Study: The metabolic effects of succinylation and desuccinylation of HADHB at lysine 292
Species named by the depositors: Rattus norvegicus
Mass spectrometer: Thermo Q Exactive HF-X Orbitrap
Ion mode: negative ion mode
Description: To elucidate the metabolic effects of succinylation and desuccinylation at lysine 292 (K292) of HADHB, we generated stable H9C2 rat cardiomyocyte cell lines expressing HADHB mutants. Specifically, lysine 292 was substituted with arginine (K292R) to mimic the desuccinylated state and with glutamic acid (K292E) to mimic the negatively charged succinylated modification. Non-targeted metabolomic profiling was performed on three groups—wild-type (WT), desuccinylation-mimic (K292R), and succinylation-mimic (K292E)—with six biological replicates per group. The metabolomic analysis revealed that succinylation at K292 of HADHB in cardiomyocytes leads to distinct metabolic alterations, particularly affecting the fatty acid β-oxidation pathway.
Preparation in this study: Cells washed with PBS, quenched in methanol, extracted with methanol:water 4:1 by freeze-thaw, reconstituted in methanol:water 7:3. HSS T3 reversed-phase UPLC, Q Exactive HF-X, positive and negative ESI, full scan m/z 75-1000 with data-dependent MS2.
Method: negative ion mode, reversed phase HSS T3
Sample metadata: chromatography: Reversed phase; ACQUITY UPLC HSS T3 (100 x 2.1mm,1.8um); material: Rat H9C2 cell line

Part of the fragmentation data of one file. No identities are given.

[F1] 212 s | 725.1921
Mass          INTENSITY (%)
===========================
78.9577       1.27
82.0160       4.56
83.0243       4.64
91.0545       17.93
98.0233       1.92
117.0332      2.71
127.0501      2.54
128.0535      2.32
131.0819      2.25
134.0590      1.05
137.0701      13.48
158.0594      3.33
229.1341      100.00
230.1357      7.24
255.0745      5.83
285.1035      47.53
286.1091      3.45
307.1120      1.82
329.0952      52.39
330.0979      4.24

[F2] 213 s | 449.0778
Mass          INTENSITY (%)
===========================
78.9578       7.51
82.0161       3.72
83.0243       4.40
91.0546       20.20
96.9590       17.53
97.9297       3.67
98.0233       4.66
98.9384       2.35
113.9254      5.44
114.9147      1.84
116.9270      1.11
117.0329      3.12
128.0534      3.32
130.9095      3.14
134.0590      1.04
137.0701      12.02
158.0599      3.12
193.0645      2.04
229.1341      100.00
230.1357      6.92
239.9666      1.22
254.0022      1.30
273.1230      5.83
285.1028      3.59
307.1124      8.52
329.0942      2.65
345.0607      4.52

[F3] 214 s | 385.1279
Mass          INTENSITY (%)
===========================
59.0128       6.87
78.9579       16.50
79.9562       49.49
80.9643       6.09
87.0554       1.74
96.9589       2.36
96.9681       3.44
99.9248       3.78
106.9797      7.17
116.9093      1.37
116.9270      2.25
128.0331      4.75
132.9035      2.84
143.0452      1.83
149.0092      9.01
158.9251      4.40
165.0387      14.99
169.0975      2.02
182.0933      2.59
200.1020      2.54
216.8362      2.13
219.0819      13.22
237.0915      19.12
254.1239      2.25
272.9581      2.21
301.0331      1.41
311.1142      1.41
385.1257      100.00

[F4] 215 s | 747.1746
Mass          INTENSITY (%)
===========================
63.0113       1.45
63.9528       1.42
64.0314       1.37
78.9577       3.81
82.0159       5.67
83.0242       3.97
87.0074       1.44
91.0546       18.63
98.0233       3.70
117.0329      2.46
128.0346      3.05
128.0517      2.62
137.0701      16.27
158.0597      3.75
203.8239      1.61
229.1341      100.00
230.1390      6.52
255.0747      7.03
274.8854      1.56
285.1035      50.39
286.1086      4.00
329.0958      51.17
330.0971      4.56
351.0766      6.17
450.1003      1.92
633.6260      1.75
660.7133      1.74

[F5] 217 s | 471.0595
Mass          INTENSITY (%)
===========================
78.9578       11.07
82.0162       4.90
83.0244       5.82
91.0537       22.33
96.9589       24.66
96.9681       12.68
98.0235       4.11
113.9252      2.47
116.9270      1.96
117.0329      3.34
128.0346      2.81
128.0533      2.40
130.0856      4.71
130.9096      2.46
137.0701      16.39
143.0452      2.08
152.9383      4.04
158.0595      4.03
205.9934      2.21
229.1341      100.00
230.1388      8.52
232.9798      2.08
233.0905      2.05
255.0746      2.79
273.1228      2.95
285.1034      19.07
307.1114      5.63
329.0957      17.32

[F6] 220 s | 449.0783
Mass          INTENSITY (%)
===========================
78.9579       14.37
82.0159       3.20
83.0236       4.41
87.0074       1.82
91.0537       18.58
96.9591       19.75
96.9681       2.49
97.9297       4.39
98.0234       6.16
98.9381       3.24
113.9254      9.34
114.9146      1.67
116.9276      3.76
117.0329      3.02
128.0346      2.46
128.0535      3.63
130.9098      3.78
137.0698      11.48
158.0597      3.24
229.1341      100.00
230.1392      6.28
239.9666      1.74
273.1227      6.50
285.1052      3.95
301.0163      1.60
307.1121      9.83
329.0950      3.23
345.0589      3.78

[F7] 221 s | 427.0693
Mass          INTENSITY (%)
===========================
59.0127       3.18
78.9576       100.00
79.9560       1.69
82.0159       3.02
83.0242       2.98
87.0074       3.04
91.0544       14.20
96.9589       18.09
96.9681       22.99
98.0233       2.94
116.9270      3.15
117.0329      2.00
128.0533      1.46
134.0457      24.76
135.0506      9.35
137.0719      7.75
152.9377      6.05
158.0597      1.87
158.9249      47.88
229.1337      45.04
230.1390      2.97
233.0905      2.53
272.9581      3.74
273.9630      1.54
328.0464      1.49
329.0501      3.73
345.0607      1.36
409.0141      2.58

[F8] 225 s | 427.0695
Mass          INTENSITY (%)
===========================
59.0127       2.58
78.9577       100.00
82.0159       1.67
87.0074       3.70
91.0544       8.17
92.9269       1.52
96.9589       13.06
96.9681       14.20
98.0233       3.46
99.0555       1.55
116.9270      3.67
128.0346      3.18
130.0854      1.51
134.0457      22.67
135.0506      9.50
137.0716      3.51
143.0452      2.37
152.9377      3.89
158.9248      42.11
160.9291      1.63
229.1340      21.47
230.1390      1.77
233.0944      2.80
272.9581      2.28
301.0219      1.94
329.0501      3.51
347.0579      2.21
409.0141      4.19

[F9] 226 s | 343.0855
Mass          INTENSITY (%)
===========================
59.0126       11.99
78.9576       52.78
79.9560       6.69
80.9640       9.10
91.0545       4.42
96.9589       4.07
96.9681       14.71
98.0233       7.77
115.9196      4.17
116.9270      15.99
117.9269      3.81
134.0456      28.76
158.9251      4.61
164.8386      3.01
198.0665      10.70
229.1338      19.69
230.1353      3.33
233.0944      5.76
241.0713      100.00
242.0755      9.52
260.8927      3.66
301.0275      5.64
307.1120      2.83

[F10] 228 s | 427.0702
Mass          INTENSITY (%)
===========================
59.0127       4.84
74.0242       1.89
78.9577       100.00
79.9560       1.89
87.0074       3.32
91.0545       4.93
96.9589       12.34
96.9681       16.13
98.0233       4.45
114.0546      1.35
115.0509      1.54
116.9270      4.25
128.0346      2.24
130.0854      1.86
134.0458      25.22
135.0493      7.39
137.0716      3.24
143.0452      1.31
152.9377      2.83
158.9249      51.27
229.1340      17.49
233.0944      2.66
242.2333      1.19
272.9581      4.62
273.9630      1.90
328.0464      1.38
329.0501      3.89
409.0141      3.57

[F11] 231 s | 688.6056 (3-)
Mass          INTENSITY (%)
===========================
143.0449      59.13
153.0657      13.27
155.0441      100.00
160.0059      18.95
173.0560      12.21
175.0179      14.00
179.0453      27.59
179.1178      14.31
193.0238      12.05
197.0559      10.53
210.0867      25.34
214.1534      10.10
241.1643      11.72
252.0621      11.58
254.0769      20.04
272.0884      35.13
304.0612      32.42
306.0740      22.71
398.2808      15.82
469.3102      15.73
636.4062      29.10
643.2545      10.48
662.3926      68.99
663.3852      19.81
677.2435      14.51
680.3945      20.57
740.2635      13.23
774.2563      10.36

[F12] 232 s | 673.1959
Mass          INTENSITY (%)
===========================
61.0040       1.57
78.9577       4.04
96.0086       1.92
96.9589       2.10
96.9681       2.39
99.9246       10.29
100.9328      3.52
115.9116      1.46
115.9189      7.45
116.9268      8.26
125.9272      6.30
132.9049      100.00
133.9042      6.05
152.9946      1.61
155.9207      1.64
301.0219      2.68
390.4625      1.56
453.7409      1.55
626.4449      1.53
636.9954      1.74

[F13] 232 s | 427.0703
Mass          INTENSITY (%)
===========================
59.0127       3.53
74.0235       1.74
78.9578       100.00
79.9560       2.52
83.0242       1.36
87.0074       2.67
88.0394       1.91
91.0547       6.45
91.0601       1.43
96.9589       14.90
96.9681       18.54
98.0233       4.84
115.0496      2.86
116.9270      4.84
130.0854      1.47
134.0458      22.67
135.0508      10.82
137.0699      2.41
141.0659      1.64
152.9386      5.58
158.9252      44.65
229.1344      19.63
233.0906      3.98
272.9581      3.37
273.9582      2.71
307.1120      1.51
329.0437      4.19
409.0141      2.99

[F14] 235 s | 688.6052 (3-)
Mass          INTENSITY (%)
===========================
143.0449      65.62
155.0445      100.00
160.0060      20.21
165.1025      15.72
166.0861      14.76
170.0934      14.62
173.0560      20.35
179.0457      39.21
179.1178      14.26
209.0908      32.13
210.0875      19.53
216.9253      27.00
227.0815      14.38
241.1683      31.08
242.1160      15.59
254.0761      20.91
272.0888      41.16
301.0219      29.17
304.0612      27.39
306.0746      31.15
398.2809      16.59
551.0764      14.48
636.4090      26.93
662.3939      64.79
663.3833      20.10
670.3529      29.79
680.3953      23.78
954.6562      14.82

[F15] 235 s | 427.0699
Mass          INTENSITY (%)
===========================
59.0127       3.06
78.9578       100.00
79.9560       3.51
80.9625       1.80
82.0159       2.81
83.0242       2.73
87.0074       4.00
91.0537       11.38
96.9210       1.97
96.9589       25.90
96.9681       36.40
98.0233       11.77
115.0496      4.52
116.9272      6.24
130.0854      1.75
134.0459      21.81
135.0510      9.61
137.0702      5.04
152.9381      9.89
158.9253      43.12
189.1030      2.42
229.1343      32.84
233.0913      8.18
272.9581      3.26
273.9630      2.10
307.1120      3.21
329.0437      3.68
409.0141      2.42

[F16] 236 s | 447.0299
Mass          INTENSITY (%)
===========================
59.0127       1.68
74.0235       2.22
78.9578       14.27
90.9380       1.82
96.9589       1.74
96.9681       1.95
99.9248       1.88
116.9270      100.00
117.9268      4.78
128.0331      1.98
134.0457      1.78
143.0452      2.14
152.9946      1.04
172.8705      3.33
210.9992      2.12
229.1341      2.37
301.0219      1.08
312.9485      2.64

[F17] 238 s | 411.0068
Mass          INTENSITY (%)
===========================
59.0127       4.59
78.9578       29.74
79.9560       5.83
80.9641       3.33
93.0338       8.39
96.9589       1.67
96.9681       4.28
99.9248       1.14
115.9196      1.06
116.9270      2.45
128.0346      1.30
134.0458      8.41
158.9251      2.23
195.0432      2.49
229.1335      2.94
243.0806      2.89
271.0749      8.62
272.0840      1.29
273.0937      1.95
285.1034      1.47
289.0878      1.46
311.0671      1.16
339.0774      1.15
353.0482      75.39
354.0537      6.00
375.0320      100.00
375.9852      1.09
376.0323      9.56

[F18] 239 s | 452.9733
Mass          INTENSITY (%)
===========================
74.0060       4.30
78.9579       2.60
79.9562       37.40
80.9641       6.78
86.0235       1.06
99.9250       7.56
115.9198      1.90
116.9270      1.88
178.8680      1.88
259.0074      1.15
271.0750      3.89
272.0791      1.04
286.0619      1.13
287.0722      1.49
294.9697      1.12
312.9778      1.61
341.9977      2.96
351.0334      1.60
352.0390      100.00
353.0407      10.71
354.0471      1.43
369.9917      11.23
371.0029      9.53
372.0021      1.24
375.0321      1.22
389.0087      1.30
434.9628      3.09
452.9741      1.40

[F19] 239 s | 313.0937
Mass          INTENSITY (%)
===========================
59.0127       13.61
78.9576       30.81
79.9559       7.20
80.9640       5.78
89.0230       3.86
91.0208       22.23
96.9589       4.55
96.9681       7.82
116.9267      14.23
143.9012      3.90
169.0622      7.27
182.0722      3.85
183.0544      10.42
197.0599      7.40
199.8500      3.83
210.0675      10.13
238.0621      34.47
239.0633      2.98
240.0658      33.76
241.0679      2.96
253.8197      9.29
256.0696      7.08
272.0551      2.78
281.0688      100.00
281.1046      3.33
282.0674      10.16
301.0331      3.16
313.0923      16.24

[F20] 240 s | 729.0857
Mass          INTENSITY (%)
===========================
78.9577       1.74
79.9562       7.79
80.9640       2.74
93.0339       11.07
195.0435      2.97
271.0750      1.59
273.0890      2.95
289.0878      1.82
353.0480      100.00
354.0539      10.82
375.0318      6.63

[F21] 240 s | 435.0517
Mass          INTENSITY (%)
===========================
59.0127       2.67
61.9876       1.37
78.9577       10.40
79.9560       2.40
80.9640       1.50
87.0074       29.88
96.9589       1.73
96.9681       2.87
98.0600       4.44
99.9248       1.76
116.9270      3.94
124.8749      25.34
128.0346      2.89
143.0455      4.70
144.8716      1.47
152.9946      2.12
216.9253      1.40
243.0814      2.24
255.2322      1.56
271.0742      11.71
272.0840      1.80
301.0275      1.45
311.0730      1.94
353.0474      7.90
369.9922      2.72
375.0320      100.00
376.0327      10.66
377.0280      5.78

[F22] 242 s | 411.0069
Mass          INTENSITY (%)
===========================
59.0127       2.09
78.9577       13.94
79.9560       6.01
80.9639       2.54
93.0337       8.86
96.9681       2.34
134.0460      3.98
158.9249      1.72
195.0436      3.26
243.0814      1.64
271.0744      8.19
272.0840      1.39
273.0898      2.42
289.0875      1.83
311.0671      1.10
353.0483      74.32
354.0539      6.29
375.0323      100.00
376.0322      10.91

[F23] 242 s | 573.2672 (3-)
Mass          INTENSITY (%)
===========================
125.0342      12.49
128.0348      18.58
142.0603      6.86
143.0452      16.56
178.8836      15.99
179.0457      5.65
196.8929      81.69
197.8931      5.62
221.0052      5.68
254.0761      7.56
255.1094      11.46
265.0308      5.80
266.0388      9.17
272.0876      16.75
306.0746      5.87
352.0390      8.73
353.0482      100.00
354.0542      14.72
357.2150      6.93
369.2141      5.91
375.0310      19.62
426.2352      15.12
453.2265      13.05
474.9599      6.92
497.2743      7.93
535.8719      5.69
539.2828      34.55
573.2654      36.89

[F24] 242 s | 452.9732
Mass          INTENSITY (%)
===========================
74.0057       1.46
78.9578       2.35
79.9560       37.45
80.9640       6.05
99.9248       6.63
100.0031      3.30
115.9196      1.20
116.9270      2.04
243.0814      1.06
259.0066      1.80
271.0748      4.90
286.0619      1.16
287.0735      1.37
312.9789      1.94
323.0346      1.18
341.9984      3.48
351.0336      1.99
352.0389      100.00
353.0407      10.34
354.0471      1.09
369.9921      11.01
371.0025      9.25
372.0008      1.21
389.0096      1.16
434.9628      3.07
452.9703      1.58

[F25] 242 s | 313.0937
Mass          INTENSITY (%)
===========================
59.0128       7.03
74.9894       1.97
78.9578       16.67
79.9560       2.61
80.9640       2.56
91.0209       7.84
96.9589       1.68
96.9682       3.83
99.9248       1.73
116.9271      6.90
169.0644      7.02
182.0725      4.25
183.0546      7.24
197.0592      6.22
199.8500      1.73
210.0678      9.38
238.0624      35.38
239.0633      2.49
240.0664      31.20
241.0678      2.35
253.0701      3.36
253.8202      4.74
256.0695      4.90
272.0551      2.21
281.0691      100.00
282.0682      9.47
301.0219      1.88
313.0917      16.28

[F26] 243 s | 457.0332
Mass          INTENSITY (%)
===========================
53.9351       1.99
59.0127       4.71
65.8819       1.76
74.0235       2.74
78.9578       24.76
79.9560       4.03
80.9640       2.19
96.9589       5.27
96.9681       8.67
99.0555       3.08
100.9328      3.06
115.9196      2.78
116.9269      11.29
128.0354      9.33
143.0455      11.67
150.0000      2.99
152.9946      5.62
196.8927      3.20
235.0009      5.10
271.0752      11.14
272.0840      2.31
301.0331      3.40
356.0437      2.06
375.0324      100.00
376.0327      11.33

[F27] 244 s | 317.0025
Mass          INTENSITY (%)
===========================
59.0128       23.11
78.9578       11.42
79.9560       1.99
80.9642       5.69
90.0334       14.22
92.9269       1.53
96.9589       1.57
96.9681       2.57
116.9270      19.18
122.0056      2.19
148.9935      3.57
150.0001      100.00
151.0031      3.80
174.9956      14.26
176.9906      1.60
178.8831      5.05
187.9579      3.54
196.8926      22.47
201.0123      4.80
207.9883      1.71
216.8533      2.76
234.9777      1.77
235.0004      39.21
236.0019      2.39
236.9975      1.88
268.9412      1.78
272.9581      2.02
299.7755      1.51

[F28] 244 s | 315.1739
Mass          INTENSITY (%)
===========================
57.9745       3.32
59.0128       29.35
78.9579       18.33
79.9560       3.08
80.9640       5.67
91.0209       3.10
96.9589       3.38
96.9681       13.22
116.9273      26.46
117.9269      2.10
148.9934      2.29
150.0004      16.25
174.9957      100.00
175.9989      4.33
188.8771      3.84
194.9000      2.90
195.0432      2.37
198.9161      2.64
232.9722      2.53
235.0011      61.77
235.0280      2.52
236.0019      2.69
241.0719      4.99
242.0812      5.81
255.2324      12.25
255.8154      3.83
256.9837      5.99
283.0781      2.28

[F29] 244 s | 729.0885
Mass          INTENSITY (%)
===========================
78.9577       7.59
79.9560       7.06
80.9640       2.88
93.0329       10.46
96.0076       2.80
98.0233       2.55
116.9270      2.65
130.0871      2.51
195.0462      3.96
273.0938      2.84
289.0878      2.26
301.0275      2.68
353.0486      100.00
354.0542      9.27
374.3081      1.99
375.0322      7.79

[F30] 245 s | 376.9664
Mass          INTENSITY (%)
===========================
57.9744       1.56
59.0127       3.47
78.9577       44.34
79.9560       1.60
80.9640       1.64
90.0334       2.47
96.9681       100.00
97.9306       2.14
114.9331      1.46
116.9270      28.39
117.9270      4.55
118.9258      3.27
134.0457      2.01
150.0001      13.24
151.9959      1.32
168.9183      1.51
174.9955      31.03
212.9106      1.26
235.0008      26.78
236.0019      1.48
243.0814      1.29
244.0854      2.01
256.9833      1.70
271.0745      4.70
272.0793      11.89
273.0840      2.17
278.9916      1.20
312.0708      1.83
